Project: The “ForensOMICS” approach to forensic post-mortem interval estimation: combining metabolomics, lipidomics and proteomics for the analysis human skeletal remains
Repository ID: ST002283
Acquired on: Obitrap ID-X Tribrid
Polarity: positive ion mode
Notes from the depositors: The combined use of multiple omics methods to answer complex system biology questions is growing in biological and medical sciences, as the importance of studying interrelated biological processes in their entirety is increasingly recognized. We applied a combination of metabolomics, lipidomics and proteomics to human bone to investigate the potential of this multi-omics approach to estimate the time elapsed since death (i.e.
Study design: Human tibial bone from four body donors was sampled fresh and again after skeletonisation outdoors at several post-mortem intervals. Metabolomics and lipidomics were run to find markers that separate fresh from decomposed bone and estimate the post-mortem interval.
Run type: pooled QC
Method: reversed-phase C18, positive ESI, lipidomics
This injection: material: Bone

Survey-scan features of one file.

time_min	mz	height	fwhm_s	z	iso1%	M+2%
4.68	694.5632	9.4e5	6	1	42	-
4.68	1140.8206	9.0e5	3	-	-	-
4.68	528.4075	8.1e5	12	-	-	-
4.68	554.0610	7.7e5	9	-	-	-
4.68	1169.8561	7.5e5	3	-	-	-
4.68	578.4147	6.9e5	5	-	-	-
4.68	666.5323	6.3e5	14	-	-	-
4.68	1053.7716	6.1e5	4	-	-	-
4.68	510.4377	6.1e5	5	-	-	-
4.68	569.0705	5.4e5	3	-	-	-
4.68	567.0289	5.3e5	11	-	-	-
4.68	709.9491	4.9e5	4	-	-	-
4.68	775.9881	4.9e5	3	-	-	-
4.68	478.3911	4.8e5	5	-	-	-
4.73	678.5680	7.3e5	7	-	-	-
4.76	719.5714	7.2e5	5	1	39	-
4.77	812.6252	1.1e6	9	1	51	-
4.77	588.4637	8.9e5	5	1	21	-
4.77	629.4751	8.7e5	3	1	34	-
4.77	810.6099	8.3e5	8	1	50	-
4.77	671.4876	8.1e5	6	-	-	-
4.77	633.4494	6.0e5	5	1	52	-
4.77	741.5539	5.9e5	3	-	-	-
4.77	995.7593	5.1e5	9	-	-	-
4.80	707.4933	5.1e5	6	-	-	-
4.82	487.3624	1.1e6	5	-	-	-
4.82	591.4608	1.0e6	8	1	38	-
4.82	575.4118	8.4e5	6	-	-	-
4.82	836.6265	7.4e5	8	-	-	-
4.82	517.3726	7.0e5	3	-	-	-
4.82	672.4911	6.8e5	18	-	-	-
4.82	663.4651	6.7e5	3	1	48	-
4.82	1041.7264	6.6e5	4	-	-	-
4.82	473.3467	6.6e5	5	-	-	-
4.82	1085.7577	6.5e5	5	-	-	-
4.82	619.4398	6.5e5	3	-	-	-
4.82	1173.8073	5.9e5	6	-	-	-
4.82	953.6714	5.7e5	5	-	-	-
4.82	751.5187	5.1e5	6	-	-	-
4.82	969.6691	4.8e5	5	-	-	-
4.86	838.6408	1.9e6	9	1	53	-
4.86	843.5916	1.8e6	8	1	48	-
4.86	599.4659	1.7e6	3	-	-	-
4.86	1080.7989	1.6e6	2	1	61	-
4.86	1124.8255	1.6e6	2	-	-	-
4.86	655.4924	1.5e6	8	1	50	-
4.86	994.7557	1.4e6	8	-	-	-
4.86	573.4503	1.3e6	5	1	40	-
4.86	487.3619	1.3e6	3	-	-	-
4.86	817.5807	1.2e6	2	-	-	-
4.86	1008.7405	1.1e6	8	1	56	47
4.86	1169.8549	1.1e6	2	-	-	-
4.86	631.4934	1.0e6	4	1	57	-
4.86	993.7485	9.9e5	8	-	-	-
4.86	443.3365	9.9e5	3	-	-	-
4.86	1037.7761	9.8e5	2	-	-	-
4.86	628.4643	9.7e5	2	-	-	-
4.86	650.5371	8.8e5	8	1	41	-
4.86	1140.8208	8.7e5	5	1	55	-
4.86	965.7157	8.0e5	2	1	51	-
4.86	866.6721	8.0e5	6	-	-	-
4.86	999.7116	7.5e5	2	-	-	-
4.86	601.4786	7.5e5	9	-	-	-
4.86	733.5580	7.4e5	8	-	-	-
4.86	559.4732	7.1e5	9	1	49	-
4.86	678.5681	6.9e5	6	1	64	-
4.86	864.6569	6.8e5	6	-	-	-
4.86	1184.8466	6.3e5	5	-	-	-
4.86	675.5180	6.1e5	3	-	-	-
4.86	1053.7709	6.0e5	9	-	-	-
4.86	605.4781	6.0e5	8	1	40	-
4.86	880.6159	5.9e5	8	-	-	-
4.86	841.5807	5.7e5	8	-	-	-
4.86	557.4448	5.7e5	2	-	-	-
4.86	794.6154	5.6e5	9	1	45	-
4.86	768.5996	5.5e5	9	-	-	-
4.86	985.7336	5.5e5	5	1	75	-
4.86	996.7686	5.5e5	12	-	-	-
4.86	627.4613	5.4e5	5	-	-	-
4.86	978.7606	5.4e5	8	1	71	-
4.86	672.5247	5.3e5	2	-	-	-
4.86	594.5104	5.3e5	8	-	-	-
4.86	842.5843	5.2e5	6	-	-	-
4.86	819.5120	5.2e5	6	-	-	-
4.86	551.4683	5.2e5	7	-	-	-
4.86	700.5582	5.2e5	2	-	-	-
4.86	837.6291	5.1e5	9	-	-	-
4.86	989.6850	5.0e5	5	-	-	-
4.91	624.5572	1.0e6	9	1	44	-
4.92	508.4376	1.1e6	5	1	34	-
4.98	561.4889	6.0e5	13	1	51	-
5.12	879.6135	2.0e6	6	1	37	-
5.12	836.5906	1.5e6	10	-	-	-
5.12	901.6272	1.3e6	6	-	-	-
5.12	905.6978	1.1e6	6	-	-	-
5.12	752.6273	1.0e6	5	1	49	-
5.12	866.1000	9.6e5	6	-	-	-
5.12	923.6400	9.5e5	3	2	99	-
5.12	844.5890	8.4e5	4	-	-	-
5.12	684.5639	7.8e5	6	1	31	-
5.12	757.0380	7.6e5	5	-	-	-
5.12	834.6160	7.3e5	10	-	-	-
5.12	378.3596	6.9e5	9	-	-	-
5.12	466.4118	6.8e5	9	-	-	-
5.12	753.4734	6.8e5	9	1	33	-
5.12	510.4380	6.6e5	5	-	-	-
5.12	700.5587	6.0e5	6	-	-	-
5.12	672.5277	5.6e5	6	-	-	-
5.12	819.5123	5.4e5	6	-	-	-
5.13	887.6117	7.1e5	9	1	56	-
5.13	731.4603	6.0e5	6	2	86	-
5.13	775.4861	5.5e5	3	2	81	-
5.13	643.9094	5.4e5	6	-	-	-
5.13	717.5239	4.8e5	10	2	56	-
5.14	612.4284	8.7e5	4	-	-	-
5.14	523.3370	6.7e5	3	-	-	-
5.14	567.0285	6.1e5	5	-	-	-
5.14	747.5679	5.0e5	6	-	-	-
5.15	779.6466	8.6e5	6	-	-	-
5.18	778.6432	1.8e6	6	-	-	-
5.18	592.4955	7.5e5	8	1	56	-
5.18	750.6120	7.1e5	9	-	-	-
5.18	709.4474	5.7e5	10	1	39	-
5.18	733.5857	5.0e5	9	1	66	-
5.24	702.5381	2.0e6	13	1	40	-
5.24	992.7471	2.0e6	3	1	58	-
5.24	1036.7738	1.9e6	3	1	55	-
5.24	1168.8527	1.9e6	2	1	59	23
5.24	1124.8267	1.8e6	2	1	66	21
5.24	1080.7999	1.6e6	2	1	73	30
5.24	622.5419	1.4e6	16	1	43	-
5.24	1052.7691	1.4e6	2	1	52	-
5.24	677.5518	1.4e6	6	1	18	-
5.24	1008.7421	1.3e6	3	-	-	-
5.24	964.7155	1.2e6	2	1	60	-
5.24	790.5905	1.1e6	4	-	-	-
5.24	949.7244	9.9e5	2	1	72	-
5.24	1140.8215	9.8e5	2	1	75	-
5.24	1096.7952	9.1e5	2	1	71	-
5.24	1184.8483	8.8e5	2	1	78	-
5.24	659.5157	7.6e5	3	-	-	-
5.24	788.6113	7.5e5	4	1	66	-
5.24	626.5366	7.4e5	9	-	-	-
5.24	776.5751	7.4e5	6	-	-	-
5.24	888.1133	7.2e5	3	-	-	-
5.24	817.6462	7.1e5	2	-	-	-
5.24	877.6664	6.6e5	2	-	-	-
5.24	978.7612	6.0e5	10	1	76	-
5.24	601.4730	6.0e5	2	-	-	-
5.24	837.0930	5.9e5	3	-	-	-
5.24	651.7923	5.8e5	2	-	-	-
5.24	921.6929	5.8e5	3	-	-	-
5.24	628.5014	5.6e5	2	-	-	-
5.24	833.6406	5.6e5	2	-	-	-
5.24	562.5209	5.3e5	5	-	-	-
5.24	910.1259	5.1e5	3	-	-	-
5.24	820.5998	5.1e5	3	-	-	-
5.24	716.5538	4.9e5	9	-	-	-
5.24	645.4991	4.9e5	9	-	-	-
5.24	945.6541	4.9e5	10	1	87	-
5.24	773.6201	4.8e5	3	-	-	-
5.24	976.7482	4.8e5	3	-	-	-
5.28	697.5273	6.2e5	7	-	-	-
5.29	670.2436	1.9e6	7	1	67	45
5.29	829.6811	5.3e5	7	1	55	-
5.32	698.2749	6.8e5	7	1	60	53
5.32	665.4211	6.7e5	5	-	-	-
5.32	902.6296	6.5e5	3	-	-	-
5.32	670.5623	6.3e5	13	-	-	-
5.32	946.1548	6.1e5	4	-	-	-
5.32	1009.7457	5.9e5	4	-	-	-
5.32	627.4381	5.9e5	5	-	-	-
5.33	687.4342	6.6e5	3	-	-	-
5.42	764.6275	1.1e6	7	1	58	-
5.42	766.6418	1.1e6	6	1	53	-
5.42	427.3796	1.0e6	7	1	27	-
5.42	747.6009	8.2e5	7	1	56	-
5.46	668.5476	1.6e6	6	1	38	-
5.46	865.5976	9.1e5	5	-	-	-
5.46	902.6297	8.9e5	5	-	-	-
5.46	713.0111	8.3e5	3	-	-	-
5.46	714.2150	7.5e5	6	-	-	-
5.46	967.6657	6.9e5	5	-	-	-
5.46	715.2158	6.6e5	3	1	49	-
5.46	859.1048	6.4e5	9	-	-	-
5.46	850.6771	5.8e5	3	1	45	-
5.46	731.9620	5.4e5	2	-	-	-
5.46	989.6801	5.3e5	6	-	-	-
5.46	881.1185	5.2e5	5	-	-	-
5.46	823.0767	5.1e5	5	-	-	-
5.47	562.4843	8.7e5	6	1	33	-
5.49	596.7139	5.2e5	3	-	-	-
5.50	904.6936	2.3e6	5	1	48	22
5.50	821.5718	2.2e6	5	-	-	-
5.50	992.7463	2.2e6	5	-	-	-
5.50	948.7203	2.1e6	5	1	55	31
5.50	600.4696	2.1e6	9	1	31	-
5.50	1124.8255	2.0e6	5	1	65	-
5.50	1168.8516	1.9e6	5	-	-	-
5.50	860.6675	1.9e6	5	-	-	-
5.50	879.6132	1.9e6	2	-	-	-
5.50	1052.7677	1.4e6	2	1	58	-
5.50	1008.7413	1.4e6	5	1	55	-
5.50	964.7151	1.4e6	5	1	60	-
5.50	1096.7941	1.4e6	2	1	54	-
5.50	772.6161	1.4e6	5	-	-	-
5.50	858.6035	1.3e6	5	-	-	-
5.50	790.5901	1.3e6	6	-	-	-
5.50	673.5012	1.2e6	11	1	52	-
5.50	1140.8201	1.2e6	2	-	-	-
5.50	654.5677	1.1e6	11	1	44	-
5.50	554.0605	9.9e5	8	-	-	-
5.50	1184.8467	9.8e5	5	1	77	-
5.50	945.6535	9.3e5	7	1	52	-
5.50	887.6115	9.0e5	5	2	97	-
5.50	631.4918	8.7e5	9	-	-	-
5.50	834.6160	8.6e5	8	-	-	-
5.50	744.5851	8.3e5	5	1	43	-
5.50	628.5009	7.1e5	5	-	-	-
5.50	877.6660	7.1e5	5	-	-	-
5.50	510.4380	6.9e5	9	-	-	-
5.50	557.4459	6.4e5	5	-	-	-
5.50	924.6429	6.2e5	4	-	-	-
5.50	645.4992	6.2e5	5	-	-	-
5.50	731.4603	6.2e5	9	-	-	-
5.50	628.4646	6.0e5	9	-	-	-
5.50	775.9882	6.0e5	8	-	-	-
5.50	591.4996	5.9e5	10	-	-	-
5.50	848.6622	5.8e5	12	-	-	-
5.50	552.3533	5.5e5	9	-	-	-
5.50	709.9487	5.1e5	6	-	-	-
5.50	909.6246	5.1e5	6	-	-	-
5.54	756.5363	1.7e6	6	-	-	-
5.54	836.5904	1.5e6	9	-	-	-
5.54	901.6271	1.4e6	3	2	118	-
5.54	816.6428	1.4e6	3	-	-	-
5.54	832.6367	1.3e6	3	1	39	-
5.54	920.6894	1.2e6	4	1	55	-
5.54	993.7502	1.2e6	4	1	42	-
5.54	876.6625	1.2e6	3	-	-	-
5.54	617.5154	1.0e6	11	1	40	-
5.54	571.4617	1.0e6	6	-	-	-
5.54	923.6400	1.0e6	4	-	-	-
5.54	771.0529	9.8e5	6	-	-	-
5.54	429.3743	9.8e5	6	-	-	-
5.54	422.3858	9.5e5	2	-	-	-
5.54	687.4339	8.8e5	4	-	-	-
5.54	684.5637	8.7e5	4	-	-	-
5.54	717.5241	8.3e5	3	-	-	-
5.54	709.4473	7.5e5	4	-	-	-
5.54	584.4746	7.4e5	3	-	-	-
5.54	666.1330	7.2e5	3	-	-	-
5.54	703.5398	6.9e5	3	-	-	-
5.54	968.1685	6.8e5	3	-	-	-
5.54	775.4868	5.8e5	2	-	-	-
5.54	773.6197	5.6e5	4	-	-	-
5.54	862.6758	5.5e5	5	-	-	-
5.54	620.5262	5.3e5	5	-	-	-
5.54	1126.8328	5.3e5	5	-	-	-
5.54	761.5495	5.2e5	9	-	-	-
5.54	753.9749	5.1e5	5	-	-	-
5.54	570.4225	5.1e5	4	-	-	-
5.54	627.4382	4.9e5	12	-	-	-
5.55	652.5528	1.9e6	4	1	40	-
5.55	680.5836	1.6e6	9	1	47	17
5.55	843.5849	1.4e6	4	2	93	-
5.55	539.0511	1.2e6	4	-	-	-
5.55	732.5487	1.1e6	4	-	-	-
5.55	1169.8558	1.1e6	3	1	45	-
5.55	686.1837	1.0e6	13	1	66	50
5.55	580.4311	1.0e6	4	-	-	-
5.55	659.5150	1.0e6	9	-	-	-
5.55	800.5626	9.9e5	4	-	-	-
5.55	615.4881	9.8e5	4	-	-	-
5.55	880.6163	9.7e5	2	-	-	-
5.55	822.5750	9.2e5	3	-	-	-
5.55	793.0658	9.0e5	3	-	-	-
5.55	469.3638	8.7e5	6	-	-	-
5.55	629.4735	8.5e5	3	2	39	-
5.55	815.0791	7.9e5	3	-	-	-
5.55	1184.8474	7.6e5	3	-	-	-
5.55	466.4118	7.0e5	9	-	-	-
5.55	643.4076	7.0e5	6	-	-	-
5.55	700.5588	6.5e5	4	-	-	-
5.55	1141.8246	6.3e5	9	-	-	-
5.55	612.7624	6.3e5	5	-	-	-
5.55	621.3947	6.1e5	6	-	-	-
5.55	637.1166	5.9e5	5	-	-	-
5.55	910.1263	5.8e5	4	-	-	-
5.55	690.9978	5.7e5	3	-	-	-
5.55	569.0708	5.6e5	4	-	-	-
5.55	583.7461	5.4e5	4	-	-	-
5.55	513.4208	5.3e5	4	-	-	-
5.55	837.0920	5.3e5	9	-	-	-
5.55	640.5379	5.2e5	4	-	-	-
5.55	651.7917	5.1e5	3	-	-	-
5.55	749.5414	5.0e5	9	-	-	-
5.55	665.9225	5.0e5	3	2	46	-
5.55	493.6520	5.0e5	6	3	68	-
5.55	866.6012	5.0e5	5	-	-	-
5.55	526.3967	5.0e5	3	-	-	-
5.57	453.3357	8.3e5	7	1	33	-
5.61	657.5080	1.1e6	9	-	-	-
5.61	523.3371	4.8e5	3	-	-	-
5.64	626.2169	6.8e5	5	1	44	45
5.68	393.3169	2.2e6	5	1	32	-
5.70	563.5044	4.8e5	9	1	44	-
5.71	1083.7915	1.3e6	3	1	59	32
5.71	677.5603	1.0e6	5	-	-	-
5.71	924.1414	9.3e5	3	-	-	-
5.71	1125.8284	8.6e5	2	-	-	-
5.71	865.5973	7.5e5	4	-	-	-
5.71	604.4993	6.7e5	5	1	54	-
5.71	626.5724	6.2e5	7	1	45	-
5.71	775.4864	5.9e5	3	-	-	-
5.71	1097.7974	5.8e5	3	-	-	-
5.71	797.6338	5.7e5	8	-	-	-
5.71	596.5260	4.8e5	5	1	42	-
5.75	679.5714	1.1e6	7	-	-	-
5.75	592.4619	9.0e5	5	-	-	-
5.75	655.4926	8.3e5	6	-	-	-
5.75	633.5102	5.8e5	13	1	60	-
5.75	510.4380	5.3e5	5	-	-	-
5.76	1184.8478	6.8e5	5	-	-	-
5.77	866.6723	4.9e5	8	-	-	-
5.79	1096.7950	7.7e5	5	-	-	-
5.79	1140.8212	6.8e5	5	1	68	-
5.79	1185.8506	5.7e5	9	-	-	-
5.80	620.5262	7.8e5	8	1	34	-
5.85	592.4954	5.7e5	10	-	-	-
5.89	652.5525	1.6e6	8	1	40	-
5.89	701.5611	6.2e5	7	-	-	-
5.92	782.5709	1.1e6	6	1	57	-
5.93	629.4740	8.2e5	9	-	-	-
5.93	627.1036	5.4e5	5	-	-	-
5.93	888.6142	5.1e5	12	-	-	-
5.95	656.5839	5.8e5	8	1	41	-
5.99	633.5099	1.2e6	9	-	-	-
6.00	655.4927	8.5e5	8	1	58	-
6.02	1140.8208	1.0e6	5	1	65	-
6.02	1185.8504	6.6e5	4	-	-	-
6.02	1097.7982	5.6e5	7	-	-	-
6.03	1124.8257	1.8e6	5	-	-	-
6.03	1168.8521	1.7e6	4	1	68	-
6.03	905.6973	1.3e6	4	-	-	-
6.03	682.5994	1.2e6	6	1	43	-
6.03	920.6893	1.2e6	5	-	-	-
6.03	1008.7417	1.2e6	4	1	62	39
6.03	923.6402	9.3e5	4	2	111	-
6.03	980.7763	8.4e5	7	1	86	-
6.03	848.6619	7.8e5	5	1	48	-
6.03	965.7165	7.4e5	5	-	-	-
6.03	902.6302	7.4e5	4	-	-	-
6.03	552.3533	7.2e5	3	-	-	-
6.03	620.5276	7.1e5	5	-	-	-
6.03	946.1551	6.4e5	8	-	-	-
6.03	735.0245	6.3e5	4	-	-	-
6.03	810.6458	6.1e5	4	-	-	-
6.03	601.4742	6.0e5	5	-	-	-
6.03	996.7713	6.0e5	9	1	56	-
6.03	634.5134	5.4e5	8	-	-	-
6.03	859.1049	5.2e5	5	-	-	-
6.03	909.6255	5.2e5	5	-	-	-
6.03	625.5606	5.0e5	10	-	-	-
6.03	643.9096	4.9e5	5	-	-	-
6.12	508.3271	5.8e5	4	-	-	-
6.14	564.5359	1.9e6	6	1	31	-
6.14	624.5574	1.1e6	13	-	-	-
6.14	513.8440	7.6e5	6	-	-	-
6.14	478.9763	4.8e5	10	-	-	-
6.17	519.7127	6.5e5	19	-	-	-
6.21	952.3022	2.2e6	6	1	78	71
6.21	546.4894	2.0e6	6	1	38	-
6.21	799.6495	4.8e5	14	-	-	-
6.25	824.6614	2.2e6	10	1	51	-
6.25	1168.8520	2.1e6	4	1	74	-
6.25	880.1152	2.1e6	10	1	20	-
6.25	836.5903	2.0e6	4	-	-	-
6.25	993.7496	1.8e6	2	-	-	-
6.25	1081.8031	1.5e6	4	-	-	-
6.25	822.6462	1.4e6	11	1	48	-
6.25	923.6395	1.3e6	2	-	-	-
6.25	628.5886	1.1e6	4	1	42	-
6.25	851.6804	1.1e6	11	-	-	-
6.25	968.1688	1.0e6	3	-	-	-
6.25	583.5308	1.0e6	6	1	43	-
6.25	684.5633	1.0e6	12	-	-	-
6.25	815.0795	9.9e5	2	-	-	-
6.25	945.6534	9.1e5	4	1	53	-
6.25	703.5400	7.5e5	7	-	-	-
6.25	670.5630	7.5e5	10	1	51	-
6.25	561.4888	7.2e5	18	-	-	-
6.25	629.4703	7.1e5	2	-	-	-
6.25	780.6364	6.5e5	12	-	-	-
6.25	849.6650	6.0e5	5	-	-	-
6.25	837.0920	5.9e5	11	-	-	-
6.25	626.5725	5.7e5	5	-	-	-
6.25	775.9874	5.5e5	5	-	-	-
6.25	866.6009	5.4e5	15	-	-	-
6.25	988.7815	4.9e5	11	-	-	-
